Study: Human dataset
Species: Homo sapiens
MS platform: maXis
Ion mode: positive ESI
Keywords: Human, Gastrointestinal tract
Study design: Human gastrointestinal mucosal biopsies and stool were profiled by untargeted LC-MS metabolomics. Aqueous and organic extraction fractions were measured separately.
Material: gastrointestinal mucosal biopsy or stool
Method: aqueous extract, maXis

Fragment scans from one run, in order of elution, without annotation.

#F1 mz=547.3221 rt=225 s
129.0999 Th / 100
133.0832 Th / 41
120.0778 Th / 34
244.1243 Th / 29
226.1150 Th / 24
177.1083 Th / 24
213.0814 Th / 23
207.1078 Th / 21
240.1285 Th / 17
159.0734 Th / 15
209.0891 Th / 15
187.1393 Th / 14
197.1254 Th / 13
230.1465 Th / 13
139.0858 Th / 12
130.1013 Th / 12
199.1040 Th / 12
456.2017 Th / 11

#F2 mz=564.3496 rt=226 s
133.0839 Th / 100
177.1083 Th / 55
547.3245 Th / 22
221.1332 Th / 14
129.0994 Th / 12
327.1924 Th / 8
265.1579 Th / 8
134.0879 Th / 8
548.3213 Th / 7
201.1204 Th / 7
178.1113 Th / 7
175.0941 Th / 6
120.0785 Th / 6
131.0682 Th / 6
353.2050 Th / 6
268.1288 Th / 6
130.0514 Th / 6
185.0519 Th / 6

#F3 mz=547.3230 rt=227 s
133.0835 Th / 100
129.1001 Th / 87
177.1082 Th / 39
244.1237 Th / 35
226.1161 Th / 35
159.0748 Th / 33
240.1281 Th / 32
213.0839 Th / 29
207.1070 Th / 27
203.0985 Th / 27
139.0835 Th / 25
120.0798 Th / 25
187.1387 Th / 21
187.0647 Th / 21
456.2016 Th / 20
185.1216 Th / 20
171.1102 Th / 19
209.0857 Th / 18

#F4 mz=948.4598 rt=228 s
316.1137 Th / 100
387.1492 Th / 66
227.0652 Th / 40
288.1178 Th / 26
245.0765 Th / 17
317.1154 Th / 14
388.1537 Th / 13
301.1498 Th / 11
486.2161 Th / 11
258.1075 Th / 9
187.0709 Th / 7
169.0968 Th / 6
133.0601 Th / 6
298.1009 Th / 6
369.1382 Th / 6
129.1017 Th / 5
143.1178 Th / 5
217.0787 Th / 5

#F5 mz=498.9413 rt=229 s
237.1341 Th / 100
166.0598 Th / 65
110.0706 Th / 40
132.1010 Th / 40
129.1016 Th / 37
220.1097 Th / 33
350.2199 Th / 29
136.0788 Th / 24
199.1069 Th / 21
120.0815 Th / 19
223.1560 Th / 19
209.1381 Th / 18
451.2669 Th / 18
356.1435 Th / 18
203.1370 Th / 17
227.1046 Th / 17
290.1594 Th / 17
251.1503 Th / 17

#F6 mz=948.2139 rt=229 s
316.1130 Th / 100
387.1492 Th / 58
288.1178 Th / 34
227.0661 Th / 33
245.0765 Th / 27
317.1157 Th / 17
301.1490 Th / 16
388.1513 Th / 10
133.0606 Th / 9
143.1181 Th / 8
187.0713 Th / 8
486.2190 Th / 8
258.1083 Th / 7
217.0820 Th / 7
215.1023 Th / 6
169.0960 Th / 6
129.1033 Th / 5
286.1023 Th / 5

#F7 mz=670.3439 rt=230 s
237.1222 Th / 100
622.0243 Th / 56
129.1018 Th / 31
265.1180 Th / 30
136.0756 Th / 27
623.0294 Th / 27
110.0715 Th / 26
173.1282 Th / 25
238.1228 Th / 25
159.0751 Th / 20
334.1425 Th / 19
352.1514 Th / 19
266.1180 Th / 18
112.0743 Th / 17
391.1765 Th / 17
173.0953 Th / 17
205.0975 Th / 17
198.0827 Th / 16

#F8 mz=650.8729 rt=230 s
129.1013 Th / 100
244.1632 Th / 89
155.0820 Th / 55
143.1179 Th / 55
171.1116 Th / 42
226.1200 Th / 41
187.0695 Th / 34
120.0787 Th / 33
175.1172 Th / 32
226.1547 Th / 32
189.0862 Th / 31
270.1807 Th / 31
130.0850 Th / 30
110.0716 Th / 30
171.1516 Th / 29
442.2588 Th / 26
357.2470 Th / 25
171.0704 Th / 24

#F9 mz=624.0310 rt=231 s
622.0288 Th / 100
540.0049 Th / 12
477.9877 Th / 6
558.0136 Th / 4
393.9694 Th / 4
475.9919 Th / 3

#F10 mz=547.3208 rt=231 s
226.1168 Th / 100
129.1006 Th / 94
490.2592 Th / 57
361.2169 Th / 51
325.1860 Th / 47
175.1177 Th / 43
115.0849 Th / 42
181.0948 Th / 41
158.0933 Th / 41
199.1066 Th / 38
229.1174 Th / 38
228.1654 Th / 34
201.1221 Th / 32
183.1469 Th / 29
187.1404 Th / 28
197.1332 Th / 27
171.0757 Th / 27
245.1232 Th / 27

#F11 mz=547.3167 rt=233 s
226.1183 Th / 100
490.2614 Th / 70
129.1018 Th / 54
325.1859 Th / 45
361.2171 Th / 41
201.1217 Th / 38
229.1173 Th / 38
181.0963 Th / 31
198.1236 Th / 30
245.1225 Th / 30
171.1105 Th / 27
175.1186 Th / 25
262.1494 Th / 25
227.1174 Th / 22
115.0862 Th / 22
199.1066 Th / 19
200.1382 Th / 18
197.1275 Th / 17

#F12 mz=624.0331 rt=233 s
622.0289 Th / 100
540.0057 Th / 11
477.9868 Th / 5
558.0149 Th / 5

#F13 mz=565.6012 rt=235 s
129.1015 Th / 100
213.0868 Th / 38
240.1332 Th / 29
262.1387 Th / 26
226.1195 Th / 26
344.1253 Th / 18
409.2069 Th / 17
147.1137 Th / 15
244.1285 Th / 15
185.0925 Th / 14
201.0864 Th / 14
391.1935 Th / 13
102.0537 Th / 12
130.0851 Th / 12
209.0920 Th / 12
120.0796 Th / 11
215.1389 Th / 11
197.1275 Th / 10

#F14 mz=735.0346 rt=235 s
706.3297 Th / 100
186.1220 Th / 97
578.2674 Th / 80
447.2286 Th / 74
242.1473 Th / 69
129.1009 Th / 67
316.1142 Th / 52
167.0829 Th / 43
175.1178 Th / 43
157.0648 Th / 36
217.0808 Th / 35
101.0698 Th / 35
593.7953 Th / 33
558.2565 Th / 33
593.2928 Th / 33
227.0678 Th / 32
334.1338 Th / 32
445.1654 Th / 30

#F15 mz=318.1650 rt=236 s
191.0482 Th / 100
277.0956 Th / 99
304.1523 Th / 99
177.1129 Th / 93
181.0417 Th / 88
183.0833 Th / 87
231.8638 Th / 86
123.9427 Th / 83
207.1443 Th / 83
125.9826 Th / 82
258.1679 Th / 82
278.0944 Th / 82
162.0690 Th / 80
230.0995 Th / 76
179.1291 Th / 75
295.1067 Th / 71
138.0429 Th / 70
241.0455 Th / 70

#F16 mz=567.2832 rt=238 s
129.1019 Th / 100
136.0750 Th / 84
215.1387 Th / 76
197.1273 Th / 63
251.1018 Th / 44
213.0852 Th / 39
200.1419 Th / 38
110.0694 Th / 34
230.1153 Th / 34
169.0985 Th / 31
120.0788 Th / 28
226.1167 Th / 26
244.1276 Th / 26
215.1031 Th / 24
130.0476 Th / 23
143.1180 Th / 22
137.0763 Th / 21
183.1472 Th / 21

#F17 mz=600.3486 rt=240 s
129.1017 Th / 100
110.0699 Th / 56
215.1364 Th / 45
227.1740 Th / 40
199.1783 Th / 39
120.0798 Th / 35
312.1490 Th / 34
183.1464 Th / 34
216.0943 Th / 32
141.1013 Th / 32
120.0674 Th / 32
470.3192 Th / 32
185.0918 Th / 31
173.1265 Th / 30
342.6934 Th / 30
143.1191 Th / 29
140.0705 Th / 29
199.1074 Th / 28

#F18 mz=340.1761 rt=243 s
251.0769 Th / 100
142.0441 Th / 93
134.0918 Th / 88
104.0581 Th / 85
48.0164 Th / 82
221.1397 Th / 81
115.0334 Th / 78
170.0838 Th / 77
321.1185 Th / 75
172.1093 Th / 72
246.9386 Th / 72
288.0671 Th / 71
315.1457 Th / 69
251.1412 Th / 68
128.0008 Th / 66
121.0891 Th / 65
189.0448 Th / 65
221.0392 Th / 65

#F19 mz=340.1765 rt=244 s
145.0161 Th / 100
336.1742 Th / 87
338.1780 Th / 84
337.6682 Th / 83
67.9817 Th / 78
164.0462 Th / 78
262.0694 Th / 78
135.0558 Th / 77
196.9505 Th / 77
239.1234 Th / 77
296.1969 Th / 77
200.9657 Th / 76
317.2132 Th / 76
287.1352 Th / 75
243.0679 Th / 73
159.0665 Th / 72
207.0899 Th / 72
249.8394 Th / 71

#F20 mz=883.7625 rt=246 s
129.1015 Th / 100
174.0575 Th / 75
212.1012 Th / 41
146.0629 Th / 38
315.1111 Th / 28
289.0861 Th / 26
191.0492 Th / 22
232.1116 Th / 19
167.0814 Th / 19
163.0529 Th / 18
691.2111 Th / 18
294.0556 Th / 17
143.0827 Th / 17
104.0516 Th / 15
169.1321 Th / 15
246.0903 Th / 15
157.0956 Th / 14
218.0609 Th / 13

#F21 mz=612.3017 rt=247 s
237.1225 Th / 100
265.1169 Th / 31
235.1180 Th / 30
136.0751 Th / 25
110.0708 Th / 23
238.1252 Th / 17
120.0803 Th / 16
166.0604 Th / 12
207.1234 Th / 11
589.3271 Th / 9
147.1122 Th / 9
192.1015 Th / 7
246.1798 Th / 7
285.1331 Th / 7
257.1385 Th / 6
497.2112 Th / 6
130.0862 Th / 6
475.2410 Th / 5

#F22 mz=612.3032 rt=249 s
237.1228 Th / 100
110.0710 Th / 31
265.1171 Th / 26
235.1178 Th / 25
136.0755 Th / 19
120.0802 Th / 16
166.0605 Th / 13
207.1235 Th / 12
238.1255 Th / 11
257.1378 Th / 9
129.1020 Th / 9
147.1122 Th / 8
130.0855 Th / 7
192.1018 Th / 7
236.1195 Th / 7
382.1868 Th / 6
589.3287 Th / 6
400.1606 Th / 6

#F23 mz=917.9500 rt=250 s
265.1169 Th / 100
712.3617 Th / 100
237.1209 Th / 93
917.9474 Th / 64
129.1017 Th / 43
785.8948 Th / 40
207.1243 Th / 33
266.1209 Th / 31
711.8531 Th / 31
412.1798 Th / 29
110.0704 Th / 28
663.8413 Th / 28
147.1099 Th / 27
382.1838 Th / 25
713.3687 Th / 25
246.1784 Th / 24
712.8572 Th / 24
120.0816 Th / 24

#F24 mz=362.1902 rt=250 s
362.1898 Th / 100
110.0716 Th / 60
169.1363 Th / 46
359.6834 Th / 43
277.0965 Th / 40
71.9470 Th / 38
360.2778 Th / 35
337.2029 Th / 34
170.0605 Th / 32
318.1133 Th / 32
360.1772 Th / 31
161.0659 Th / 30
233.0731 Th / 29
249.0735 Th / 29
282.1298 Th / 29
301.1059 Th / 29
316.6581 Th / 29
110.9764 Th / 28

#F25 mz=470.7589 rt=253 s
120.0800 Th / 100
248.1599 Th / 27
129.1008 Th / 19
147.1126 Th / 18
446.2587 Th / 17
233.1605 Th / 16
130.0847 Th / 15
207.1097 Th / 13
199.1072 Th / 12
121.0817 Th / 10
447.2641 Th / 10
159.0922 Th / 9
103.0547 Th / 8
171.1142 Th / 8
214.1284 Th / 8
359.1902 Th / 8
203.1032 Th / 7
235.1159 Th / 7

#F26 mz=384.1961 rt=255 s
384.1955 Th / 100
144.0731 Th / 20
381.6900 Th / 20
381.1904 Th / 18
233.0638 Th / 17
152.0528 Th / 16
262.1225 Th / 16
177.1055 Th / 15
136.0646 Th / 14
285.1373 Th / 12
196.0748 Th / 11
363.7087 Th / 11
145.0146 Th / 10
382.1917 Th / 10
171.1087 Th / 10
223.0788 Th / 10
342.2524 Th / 10
381.2898 Th / 10

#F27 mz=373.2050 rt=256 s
133.0825 Th / 100
177.1093 Th / 72
305.1447 Th / 55
221.1296 Th / 50
349.1612 Th / 49
271.9283 Th / 42
102.0624 Th / 41
347.1557 Th / 39
175.0916 Th / 37
303.1474 Th / 35
153.0201 Th / 34
261.1322 Th / 34
247.9262 Th / 33
262.1064 Th / 31
124.0754 Th / 29
254.9418 Th / 29
279.1776 Th / 29
194.8937 Th / 28

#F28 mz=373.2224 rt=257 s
177.1171 Th / 100
133.0912 Th / 64
134.0956 Th / 56
331.9546 Th / 51
120.0829 Th / 50
195.0860 Th / 49
207.0184 Th / 45
247.9443 Th / 45
287.1533 Th / 44
241.1262 Th / 44
125.0885 Th / 43
199.1703 Th / 42
291.9918 Th / 42
218.1203 Th / 39
102.1355 Th / 39
140.0343 Th / 39
90.0665 Th / 38
253.0299 Th / 37

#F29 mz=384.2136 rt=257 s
384.2151 Th / 100
381.7029 Th / 57
314.2179 Th / 34
245.0745 Th / 34
278.1053 Th / 31
133.0923 Th / 30
331.1705 Th / 28
295.1963 Th / 27
227.0735 Th / 26
129.1041 Th / 25
171.1452 Th / 25
129.9730 Th / 23
89.9448 Th / 21
382.7077 Th / 21
341.2632 Th / 21
315.6627 Th / 20
352.3220 Th / 20
220.1035 Th / 20

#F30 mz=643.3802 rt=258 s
263.1622 Th / 100
129.1143 Th / 53
102.0638 Th / 33
264.1646 Th / 20
243.1188 Th / 19
230.1710 Th / 18
245.0989 Th / 17
114.0658 Th / 17
358.1532 Th / 16
334.2048 Th / 15
219.1004 Th / 15
227.0861 Th / 14
110.0804 Th / 12
199.0908 Th / 12
250.1392 Th / 11
136.0883 Th / 11
247.0959 Th / 10
376.1510 Th / 10
